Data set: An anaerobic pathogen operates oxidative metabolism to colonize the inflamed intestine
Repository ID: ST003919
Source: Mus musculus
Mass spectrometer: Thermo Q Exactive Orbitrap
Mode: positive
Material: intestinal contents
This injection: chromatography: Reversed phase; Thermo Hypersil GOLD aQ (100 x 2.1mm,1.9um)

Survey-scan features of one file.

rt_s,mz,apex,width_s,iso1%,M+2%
84,154.098,1.9e6,2,-,-
84,202.119,1.9e6,2,-,-
84,256.129,1.9e6,2,-,-
84,240.098,1.8e6,2,-,-
84,364.198,1.8e6,2,-,-
84,126.055,1.8e6,2,-,-
84,258.145,1.7e6,2,-,-
84,174.113,1.7e6,2,-,-
84,186.118,1.7e6,2,-,-
84,283.140,1.6e6,2,-,-
84,244.129,1.6e6,2,-,-
84,343.161,1.6e6,3,-,-
84,102.055,1.5e6,2,-,-
84,288.119,1.5e6,2,-,-
84,176.055,1.5e6,2,-,-
84,332.196,1.4e6,2,-,-
84,404.214,1.4e6,2,-,-
84,217.118,1.4e6,4,-,-
84,252.171,1.4e6,2,-,-
84,231.134,1.4e6,2,-,-
84,157.134,1.3e6,2,-,-
84,375.224,1.3e6,2,-,-
84,242.113,1.3e6,2,-,-
84,327.130,1.3e6,2,-,-
84,298.115,1.3e6,2,-,-
84,205.126,1.3e6,2,-,-
84,286.140,1.2e6,2,-,-
84,151.058,1.2e6,1,-,-
84,226.071,1.2e6,2,-,-
84,212.092,1.1e6,2,-,-
84,233.113,1.1e6,2,-,-
84,224.139,1.1e6,2,-,-
84,180.124,1.1e6,2,-,-
84,247.125,1.1e6,2,-,-
84,370.197,1.1e6,2,-,-
84,126.091,1.1e6,2,-,-
84,294.677,1.1e6,2,-,-
84,274.140,1.1e6,2,-,-
84,276.155,1.1e6,2,-,-
84,439.157,1.1e6,1,-,-
84,378.081,1.0e6,2,-,-
84,319.161,1.0e6,2,-,-
84,320.145,1.0e6,2,-,-
84,132.102,1.0e6,2,-,-
84,416.177,9.8e5,2,-,-
84,576.310,9.5e5,2,-,-
84,384.188,9.5e5,2,-,-
84,278.117,8.9e5,2,-,-
84,357.140,8.8e5,2,-,-
84,310.176,8.7e5,3,-,-
84,318.130,8.7e5,3,-,-
84,206.102,8.6e5,2,-,-
84,269.113,8.5e5,2,-,-
84,317.182,8.4e5,2,-,-
84,334.124,8.3e5,2,-,-
84,416.214,8.3e5,2,-,-
84,328.180,8.1e5,2,-,-
84,260.124,8.0e5,3,-,-
84,262.140,7.9e5,4,-,-
84,342.166,7.8e5,3,-,-
84,160.108,7.7e5,2,-,-
84,326.182,7.5e5,2,-,-
84,185.116,7.4e5,2,-,-
84,333.177,7.4e5,2,-,-
84,251.106,7.4e5,2,-,-
84,317.161,7.4e5,2,-,-
84,308.176,7.4e5,2,-,-
84,251.114,7.4e5,2,-,-
85,259.129,7.1e6,2,13,-
85,245.077,6.5e6,2,9,-
85,181.126,6.4e6,2,16,-
85,260.197,2.6e6,2,-,-
85,231.098,2.5e6,2,-,-
85,312.111,2.3e6,2,22,-
85,322.080,1.4e6,2,-,-
85,235.119,1.4e6,2,-,-
85,309.075,1.4e6,2,-,-
85,171.113,1.2e6,2,-,-
85,274.092,1.1e6,2,-,-
85,227.139,1.1e6,2,-,-
85,254.113,1.1e6,2,-,-
85,238.094,1.0e6,2,-,-
85,346.055,1.0e6,2,-,-
85,361.139,9.9e5,2,-,-
85,140.082,9.4e5,2,-,-
85,356.193,9.3e5,2,-,-
85,266.088,9.0e5,4,-,-
85,308.679,8.7e5,2,-,-
85,252.145,8.6e5,2,-,-
85,198.087,8.5e5,2,-,-
85,220.118,7.6e5,2,-,-
85,184.060,3.5e6,1,-,-
85,361.244,2.5e6,2,19,-
85,283.129,2.4e6,2,-,-
85,359.156,2.0e6,2,-,-
85,147.113,2.0e6,2,-,-
85,209.126,1.9e6,2,-,-
85,208.635,1.8e6,3,-,-
85,208.064,1.5e6,3,-,-
85,238.147,1.2e6,3,-,-
